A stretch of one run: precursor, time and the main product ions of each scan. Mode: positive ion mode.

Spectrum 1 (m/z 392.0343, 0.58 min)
strong (>30%): 375.2451 376.2598
medium (5-30%): 123.0841 149.0196 274.2748 308.1878 332.1830 374.2386 375.2038
weak (<5%): 127.0804 139.0768 150.0281 163.1087 169.1208 350.9910 356.1305 357.2260 374.2631 375.1675

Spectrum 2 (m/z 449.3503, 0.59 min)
strong (>30%): 449.3493
medium (5-30%): 74.0975 376.2615
weak (<5%): 133.0645 134.0685 297.1342 298.1341 432.2039

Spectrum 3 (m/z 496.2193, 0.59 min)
strong (>30%): 414.2158
medium (5-30%): 398.2423 496.2166
weak (<5%): 436.1932

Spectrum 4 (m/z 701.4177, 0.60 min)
strong (>30%): 376.2601 701.4207
medium (5-30%): 326.1651
weak (<5%): 414.2084 425.1396

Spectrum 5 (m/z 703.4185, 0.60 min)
strong (>30%): 376.2610 425.1362 703.4161
medium (5-30%): 328.1602 377.2592 378.2668
weak (<5%): 327.1690 409.1506 415.2162 426.1282 453.1712 701.1458

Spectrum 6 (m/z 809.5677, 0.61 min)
strong (>30%): 434.3129
medium (5-30%): 809.5694
weak (<5%): 59.0628 414.2173 434.1826

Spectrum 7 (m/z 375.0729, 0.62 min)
strong (>30%): 88.1103 140.1442 256.9523 289.2186 315.0921 340.2666 357.2584 358.2796
medium (5-30%): 212.2036 293.1880

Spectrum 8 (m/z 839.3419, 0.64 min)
strong (>30%): 453.1696 463.3669 464.3700
medium (5-30%): 425.1379 839.3426
weak (<5%): 88.1120

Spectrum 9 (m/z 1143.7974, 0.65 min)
strong (>30%): 376.2605 393.2880 751.5179 768.5447 1143.8019

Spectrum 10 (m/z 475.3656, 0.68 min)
strong (>30%): 376.2595 475.3635
medium (5-30%): 59.0624
weak (<5%): 60.0646 88.1147 99.0912 100.1116 119.0848 120.0855 135.0790 189.0694 292.2010 293.1917 302.1895 317.1118 375.0796 377.2690 415.2083 416.2140 458.2386 473.7574 473.8426

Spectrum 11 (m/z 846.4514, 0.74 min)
strong (>30%): 415.2130 432.2409 460.4118 846.4449
medium (5-30%): 119.0840 281.1378 661.6194 829.4800
weak (<5%): 135.0803 348.2899 397.2053 454.1671

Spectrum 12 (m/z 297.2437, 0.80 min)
strong (>30%): 149.0225 150.0267 279.2290 280.1606 297.2461
medium (5-30%): 109.1017 122.0305 147.0797 175.0818 205.0868 206.0877 251.2360 261.2228
weak (<5%): 81.0673 83.0830 95.0858 121.0274 121.1015 123.1163 135.0839 137.0939 147.1180 175.0687 177.1671 203.1833 233.2294 265.1758 280.2104

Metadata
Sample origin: Mus musculus
Treatment: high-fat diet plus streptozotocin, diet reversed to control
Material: dorsal root ganglia
Strain: C57BL/6
Time: 24 weeks of age
Dataset: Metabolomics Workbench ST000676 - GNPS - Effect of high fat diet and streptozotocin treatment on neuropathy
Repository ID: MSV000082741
